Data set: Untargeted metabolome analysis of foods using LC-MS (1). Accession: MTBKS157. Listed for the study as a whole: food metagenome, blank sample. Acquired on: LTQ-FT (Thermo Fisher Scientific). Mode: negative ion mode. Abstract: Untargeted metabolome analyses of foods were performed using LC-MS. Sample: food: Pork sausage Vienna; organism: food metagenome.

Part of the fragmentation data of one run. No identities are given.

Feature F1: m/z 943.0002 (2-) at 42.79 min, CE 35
# >50%
925.6351
# 20-50%
829.2681, 926.6004
# 5-20%
715.1003, 774.7101, 885.6564, 916.8475, 934.3483
# <5%
876.7803, 917.6095

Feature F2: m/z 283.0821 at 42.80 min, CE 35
# >50%
112.8776, 174.9261
# 5-20%
84.9064, 102.8838, 156.8283, 265.1561
# <5%
221.0174, 237.0524, 238.9960, 247.1853

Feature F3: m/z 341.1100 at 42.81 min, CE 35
# >50%
179.1052
# 20-50%
113.0677, 148.9197, 268.1546
# 5-20%
124.9097, 161.0851, 186.8044, 295.0840, 303.0190, 304.1332

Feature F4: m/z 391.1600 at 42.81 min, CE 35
# >50%
124.9811, 142.8182, 288.9919, 344.9438, 347.1094, 359.1889, 373.0895
# 20-50%
160.9154, 329.1364, 348.1930

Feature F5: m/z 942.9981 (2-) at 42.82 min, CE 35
# >50%
925.4153
# 20-50%
715.3221, 885.8973, 926.0248
# 5-20%
828.9628, 829.6339, 848.2638, 916.7263, 934.2736, 1170.8306

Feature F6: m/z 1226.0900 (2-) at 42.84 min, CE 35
# >50%
1207.8018
# 5-20%
1185.5507, 1192.9255, 1195.1764, 1198.8652
# <5%
1018.6377, 1036.4041, 1186.2881, 1194.4497, 1201.7308

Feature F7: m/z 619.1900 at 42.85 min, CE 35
# >50%
475.2300
# 20-50%
517.2080
# 5-20%
557.1431, 575.3385, 588.0842, 589.0561, 601.4917, 609.9515
# <5%
457.3926, 574.2682

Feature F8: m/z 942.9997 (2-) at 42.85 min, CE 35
# >50%
925.3536, 926.2031
# 20-50%
715.2559, 829.2341, 886.0115
# 5-20%
724.0880, 775.0909, 869.9469, 916.7606, 934.3635

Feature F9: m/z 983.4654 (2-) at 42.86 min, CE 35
# >50%
965.4226, 966.0988
# 20-50%
428.3333, 1502.5748, 1520.4791
# 5-20%
750.9830, 948.0836, 1503.7917, 1521.7192, 1537.9750

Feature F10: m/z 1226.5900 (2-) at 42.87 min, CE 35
# >50%
1207.8389
# 20-50%
1208.6162
# 5-20%
1018.7670, 1036.5227, 1171.3635, 1185.9293, 1192.8900, 1195.1760, 1198.8259
# <5%
1201.9856

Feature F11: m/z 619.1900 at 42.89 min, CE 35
# >50%
475.2278
# 20-50%
517.1731
# 5-20%
573.2013, 588.3644, 589.4709, 601.1067
# <5%
482.3363, 557.2209, 575.3502, 595.8029

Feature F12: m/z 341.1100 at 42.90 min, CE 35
# >50%
178.8837
# 20-50%
113.0538, 118.9589, 161.0916, 296.0168, 297.1721, 305.1865
# 5-20%
100.9994, 143.0049, 323.0269
